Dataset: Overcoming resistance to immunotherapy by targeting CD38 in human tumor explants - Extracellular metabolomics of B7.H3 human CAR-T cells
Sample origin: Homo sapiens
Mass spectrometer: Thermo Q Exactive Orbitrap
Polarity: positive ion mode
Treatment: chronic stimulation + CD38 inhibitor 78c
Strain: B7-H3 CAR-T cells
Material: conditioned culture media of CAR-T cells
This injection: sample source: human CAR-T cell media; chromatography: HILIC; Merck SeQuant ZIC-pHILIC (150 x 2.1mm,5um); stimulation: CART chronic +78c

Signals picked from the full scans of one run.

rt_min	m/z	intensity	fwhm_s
17.68	659.778	1.0e6	23
17.68	274.923	1.0e6	33
17.68	739.815	1.0e6	23
17.68	815.748	5.2e5	19
17.68	854.294	4.7e5	16
17.68	700.768	4.4e5	15
17.68	731.753	3.8e5	29
17.70	875.776	1.6e6	22
17.70	234.929	1.4e6	15
17.70	612.838	1.3e6	24
17.70	842.802	1.0e6	23
17.70	603.820	9.9e5	14
17.70	170.950	9.5e5	23
17.70	594.834	8.0e5	11
17.70	593.807	7.6e5	22
17.70	274.890	6.6e5	24
17.70	750.303	5.0e5	22
17.70	413.266	3.9e5	24
17.70	70.316	3.5e5	27
17.70	275.034	3.4e5	29
17.72	968.777	3.1e6	25
17.72	769.812	2.2e6	22
17.72	448.851	2.1e6	23
17.72	791.794	2.0e6	18
17.72	954.686	1.8e6	17
17.72	643.839	1.3e6	24
17.72	729.794	1.2e6	18
17.72	886.765	1.2e6	22
17.72	866.759	1.2e6	18
17.72	605.793	1.2e6	25
17.72	717.833	1.1e6	25
17.72	948.766	1.0e6	16
17.72	848.719	9.7e5	16
17.72	106.972	9.0e5	26
17.72	783.778	8.5e5	17
17.72	897.757	7.4e5	11
17.72	527.887	6.8e5	25
17.72	721.778	6.5e5	22
17.72	959.757	6.2e5	24
17.72	510.852	5.9e5	25
17.72	616.815	5.8e5	22
17.72	896.286	5.0e5	14
17.72	302.905	4.6e5	27
17.72	686.331	4.6e5	24
17.72	876.276	4.5e5	19
17.72	186.957	4.4e5	15
17.72	91.421	3.4e5	19
17.72	79.647	3.3e5	26
17.74	826.740	3.6e6	21
17.74	742.758	3.2e6	23
17.74	342.886	2.9e6	29
17.74	811.803	2.2e6	21
17.74	778.830	1.9e6	29
17.74	833.786	1.9e6	21
17.74	932.704	1.6e6	21
17.74	625.787	1.5e6	9
17.74	895.786	1.5e6	24
17.74	571.851	1.4e6	24
17.74	655.833	1.3e6	22
17.74	541.820	1.3e6	23
17.74	169.950	1.1e6	32
17.74	678.771	9.6e5	24
17.74	770.313	8.9e5	16
17.74	674.838	8.6e5	22
17.74	740.784	8.0e5	26
17.74	793.766	7.5e5	22
17.74	572.806	7.4e5	15
17.74	317.916	7.4e5	26
17.74	834.287	6.8e5	8
17.74	762.766	6.6e5	14
17.74	638.797	6.0e5	18
17.74	837.724	6.0e5	10
17.74	168.939	5.9e5	25
17.74	660.779	5.7e5	19
17.74	528.856	5.4e5	18
17.74	877.748	4.9e5	16
17.74	292.876	4.5e5	27
17.74	528.888	4.0e5	23
17.74	142.967	3.8e5	33
17.74	73.196	3.7e5	22
17.74	73.196	3.7e5	24
17.74	70.753	3.5e5	24
17.74	88.978	3.2e5	15
17.75	864.785	2.0e6	23
17.75	853.794	1.8e6	22
17.75	623.829	1.6e6	25
17.75	910.723	1.3e6	19
17.75	656.802	1.2e6	14
17.75	687.802	1.2e6	16
17.75	169.980	1.1e6	33
17.75	711.756	9.8e5	21
17.75	292.921	8.5e5	29
17.75	946.793	8.1e5	26
17.75	583.811	7.8e5	15
17.75	888.740	6.3e5	19
17.75	504.850	6.1e5	23
17.75	695.851	4.8e5	27
17.75	887.267	4.7e5	14
17.75	357.909	4.6e5	27
17.75	803.286	3.7e5	16
17.75	316.921	3.7e5	23
17.77	928.759	3.1e6	22
17.77	464.859	2.1e6	25
17.77	128.914	1.9e6	31
17.77	128.992	1.9e6	32
17.77	234.908	1.7e6	27
17.77	990.759	1.3e6	23
17.77	950.740	1.2e6	24
17.77	645.811	1.1e6	16
17.77	358.918	1.1e6	30
17.77	771.784	1.1e6	19
17.77	824.766	1.1e6	15
17.77	519.839	9.6e5	17
17.77	466.842	9.0e5	23
17.77	442.876	5.3e5	17
17.77	477.846	5.0e5	19
17.77	792.296	4.9e5	15
17.77	835.758	4.8e5	18
17.77	274.789	4.4e5	30
17.77	298.922	4.1e5	18
17.77	918.269	3.5e5	11
17.77	72.757	3.5e5	27
17.79	447.850	3.4e6	26
17.79	242.284	3.3e6	26
17.79	707.812	2.3e6	16
17.79	749.803	2.1e6	21
17.79	685.829	1.8e6	18
17.79	274.898	1.7e6	26
17.79	554.815	1.5e6	19
17.79	274.926	1.5e6	31
17.79	866.726	1.4e6	23
17.79	917.767	1.3e6	18
17.79	509.851	1.3e6	25
17.79	561.829	1.1e6	14
17.79	667.793	1.1e6	21
17.79	813.776	1.1e6	19
17.79	128.963	9.2e5	33
17.79	709.784	9.1e5	22
17.79	550.838	8.8e5	11
17.79	601.847	8.2e5	24
17.79	340.865	8.1e5	8
17.79	700.797	6.7e5	23
17.79	770.813	6.0e5	11
17.79	939.749	5.7e5	19
17.79	941.720	5.3e5	9
17.79	784.743	5.1e5	7
17.79	708.313	4.8e5	9
17.79	423.880	4.7e5	17
17.79	976.667	4.3e5	23
17.79	72.758	4.3e5	25
17.79	70.754	3.8e5	24
17.79	75.200	3.6e5	25
17.79	972.720	3.3e5	8
17.81	694.848	3.3e6	26
17.81	610.865	3.1e6	25
17.81	727.821	1.9e6	19
17.81	696.821	1.8e6	23
17.81	802.785	1.3e6	22
17.81	499.829	1.3e6	18
17.81	885.798	1.2e6	7
17.81	937.777	9.9e5	27
17.81	404.887	9.7e5	23
17.81	862.812	9.1e5	24
17.81	539.848	8.2e5	23
17.81	497.856	5.8e5	22
17.81	979.767	4.9e5	15
17.81	728.322	4.9e5	21
17.81	75.201	4.5e5	25
17.81	696.850	3.3e5	9
17.81	624.330	3.3e5	13
17.83	382.879	2.3e6	26
17.83	823.797	1.1e6	23
17.83	128.968	8.6e5	24
17.83	739.313	8.0e5	8
17.83	751.775	6.6e5	18
17.83	823.295	6.0e5	21
17.83	792.795	5.0e5	11
17.83	827.742	4.8e5	18
17.85	870.703	1.0e6	23
17.85	248.931	4.9e5	26
17.85	822.741	4.5e5	27
17.85	634.850	4.4e5	30
17.85	235.015	3.8e5	11
17.87	718.802	1.8e6	22
17.87	274.936	1.4e6	33
17.87	594.805	9.0e5	24
17.87	929.761	5.7e5	26
17.87	919.739	3.5e5	11
17.87	421.871	3.4e5	15
17.87	186.957	3.3e5	11
17.89	572.852	8.2e5	24
17.89	297.922	5.2e5	26
17.89	550.870	5.1e5	29
17.89	234.823	4.4e5	33
17.91	320.904	9.2e5	25
17.91	128.965	7.7e5	21
17.91	212.033	7.1e5	27
17.91	442.901	6.3e5	32
17.95	84.964	4.4e5	10
17.95	788.789	3.4e5	8
